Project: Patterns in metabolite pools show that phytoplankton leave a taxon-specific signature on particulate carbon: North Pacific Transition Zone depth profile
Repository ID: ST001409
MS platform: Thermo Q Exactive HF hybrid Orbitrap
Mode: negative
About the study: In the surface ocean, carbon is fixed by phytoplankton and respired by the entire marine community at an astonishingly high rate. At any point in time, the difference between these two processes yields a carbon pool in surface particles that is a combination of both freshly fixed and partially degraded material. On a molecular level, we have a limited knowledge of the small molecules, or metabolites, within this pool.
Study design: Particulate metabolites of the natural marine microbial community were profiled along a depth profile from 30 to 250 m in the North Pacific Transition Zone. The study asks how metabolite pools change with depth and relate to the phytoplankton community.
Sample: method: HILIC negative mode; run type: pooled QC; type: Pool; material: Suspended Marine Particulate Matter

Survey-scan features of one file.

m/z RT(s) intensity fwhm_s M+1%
130.930 204 1.3e5 49 -
123.055 208 1.7e5 145 -
61.005 208 1.4e5 8 -
213.073 209 1.3e5 17 -
154.087 210 1.7e5 30 -
61.998 212 1.8e5 13 -
93.045 213 1.8e5 25 -
124.051 214 1.6e5 25 -
284.268 217 3.6e5 133 -
158.008 217 1.6e5 45 -
137.035 218 4.0e5 31 -
169.069 218 1.9e5 8 -
72.992 218 1.5e5 28 -
199.170 218 1.4e5 17 -
120.056 219 1.6e5 21 -
80.916 219 1.4e5 24 -
91.039 219 1.3e5 14 -
101.023 219 1.1e5 50 -
336.328 220 1.0e5 9 -
96.976 220 1.0e5 6 -
210.059 221 1.7e5 37 -
61.027 222 2.7e5 12 -
95.024 222 9.6e4 8 -
61.998 223 2.0e5 6 -
105.045 223 1.1e5 6 -
215.074 223 9.3e4 9 -
60.974 224 1.9e5 13 -
65.997 224 1.4e5 7 -
89.023 224 1.4e5 9 -
114.019 225 1.3e5 8 -
164.035 225 8.5e4 11 -
96.008 226 1.4e5 15 -
110.035 226 1.2e5 8 -
138.019 226 1.2e5 10 -
150.067 226 1.1e5 9 -
325.185 226 1.1e5 5 -
82.029 227 1.9e5 36 -
302.036 227 7.2e4 8 -
61.010 229 1.6e5 22 -
311.169 229 1.5e5 36 -
157.050 229 1.6e5 17 -
98.966 231 1.3e5 25 -
102.055 231 9.2e4 14 -
110.975 232 2.0e5 14 -
125.899 232 1.2e5 8 -
167.054 232 1.1e5 11 -
60.974 234 1.5e5 12 -
116.906 234 9.0e4 8 -
226.054 235 1.4e5 37 -
214.081 235 8.1e4 10 -
61.036 237 2.9e5 24 -
112.985 240 8.0e4 9 -
377.143 241 3.3e5 158 -
111.019 241 1.3e5 6 -
160.911 241 1.1e5 10 -
187.061 241 8.1e4 8 -
241.997 242 7.2e4 6 -
132.056 243 2.4e5 5 -
79.956 243 1.4e5 91 -
121.051 243 1.3e5 7 -
186.007 244 1.5e5 17 -
238.128 246 1.2e5 6 -
116.906 246 9.8e4 6 -
171.066 247 1.0e5 31 -
184.007 247 7.2e4 8 -
61.003 248 3.0e5 13 -
91.029 248 2.4e5 20 -
82.029 248 2.0e5 19 -
136.051 248 1.2e5 6 -
134.035 248 9.6e4 7 -
227.531 250 2.3e5 32 -
61.002 251 2.8e5 10 -
117.018 251 1.2e5 64 -
61.009 252 1.6e5 16 -
281.249 252 1.1e5 16 -
157.050 253 1.4e5 31 -
336.328 253 1.1e5 15 -
102.055 254 1.5e5 14 -
81.045 255 1.7e5 37 -
562.875 255 1.1e5 15 -
158.911 256 1.2e5 6 -
213.073 256 1.0e5 6 -
61.010 257 1.3e5 7 -
428.838 258 3.6e5 23 -
212.835 260 2.0e5 20 -
100.039 260 1.7e5 65 -
216.830 260 8.6e4 16 -
143.071 260 8.1e4 5 -
125.899 261 2.2e5 15 -
207.865 261 1.7e5 7 -
199.170 261 1.4e5 74 -
325.185 262 1.4e5 48 -
60.974 262 1.9e5 26 -
426.839 263 3.4e5 18 -
61.036 263 3.0e5 29 -
214.833 263 2.5e5 20 -
348.870 264 1.4e5 27 -
112.998 264 1.2e5 28 -
281.249 265 1.5e5 20 -
60.974 266 1.8e5 19 -
89.023 266 1.6e5 38 -
102.055 266 1.5e5 19 -
338.910 267 1.1e5 15 -
227.528 268 2.3e5 44 -
61.006 268 1.3e5 5 -
61.998 270 1.9e5 7 -
130.930 271 1.6e5 25 -
100.985 271 1.4e5 159 -
105.935 272 1.6e5 35 -
125.899 272 1.6e5 28 -
227.524 272 1.3e5 13 -
336.328 272 1.2e5 14 -
61.009 273 1.6e5 16 -
241.997 273 1.0e5 10 -
302.036 273 9.0e4 12 -
91.029 275 3.4e5 5 -
92.024 275 3.0e5 4 -
132.056 275 2.6e5 5 -
68.013 275 2.2e5 9 -
82.029 275 2.1e5 5 -
123.055 275 2.1e5 16 -
124.051 275 1.6e5 20 -
81.045 275 1.6e5 8 -
300.980 275 1.5e5 7 -
136.051 275 1.3e5 16 -
121.051 275 1.2e5 7 -
143.071 275 9.4e4 7 -
61.018 277 2.5e5 4 -
119.034 277 1.3e5 11 -
160.911 278 1.1e5 25 -
96.976 279 1.5e5 35 -
238.109 280 1.8e5 16 -
60.979 281 1.9e5 16 -
311.169 282 1.3e5 14 -
80.916 282 1.2e5 26 -
346.873 282 1.1e5 10 -
238.128 282 1.0e5 10 -
61.002 283 2.8e5 10 -
227.526 283 2.0e5 15 -
72.992 283 1.5e5 18 -
158.008 284 1.3e5 41 -
134.046 285 3.7e5 32 -
101.023 285 1.1e5 16 -
93.000 286 2.7e5 12 -
151.039 287 9.6e4 14 -
226.054 288 1.2e5 16 -
213.074 288 1.1e5 5 -
60.974 289 1.4e5 32 -
102.055 289 1.0e5 8 -
217.836 290 2.6e5 9 -
129.055 290 1.4e5 66 -
226.802 290 8.9e4 7 -
115.076 292 3.8e5 73 -
438.808 292 1.7e5 6 -
316.740 293 3.6e5 7 -
61.004 293 1.9e5 9 -
318.738 293 1.6e5 6 -
154.087 293 1.5e5 16 -
224.803 293 1.4e5 7 -
117.018 293 1.3e5 16 -
61.009 294 1.8e5 25 -
96.976 294 1.4e5 17 -
143.071 294 1.2e5 5 -
61.027 295 3.2e5 37 -
214.833 296 1.1e5 4 -
158.911 297 1.3e5 37 -
293.176 297 1.0e5 16 -
209.949 299 3.7e5 7 -
60.948 299 3.3e5 17 -
91.029 299 2.4e5 5 -
81.045 299 1.6e5 14 -
61.036 300 3.1e5 39 -
160.911 300 1.2e5 6 -
273.077 301 2.0e5 11 -
146.965 301 1.7e5 11 -
281.249 301 1.3e5 32 -
98.966 301 1.2e5 35 -
61.010 302 1.3e5 11 -
74.993 304 2.9e5 166 -
421.169 304 9.9e4 7 -
167.053 305 1.3e5 13 -
61.006 306 1.3e5 10 -
302.034 306 7.7e4 14 -
143.034 308 2.1e5 9 -
79.956 308 1.1e5 8 -
227.527 310 1.6e5 15 -
120.056 311 2.4e5 8 -
227.522 311 2.1e5 57 -
123.055 311 2.0e5 45 -
171.066 311 1.5e5 19 -
311.169 311 1.4e5 46 -
268.072 311 1.1e5 12 -
110.035 311 1.1e5 4 -
88.003 312 1.3e5 17 -
112.998 312 1.2e5 22 -
199.170 312 1.2e5 12 -
213.073 313 1.4e5 44 -
135.097 313 1.1e5 7 -
61.003 314 2.5e5 15 -
96.976 314 1.7e5 27 -
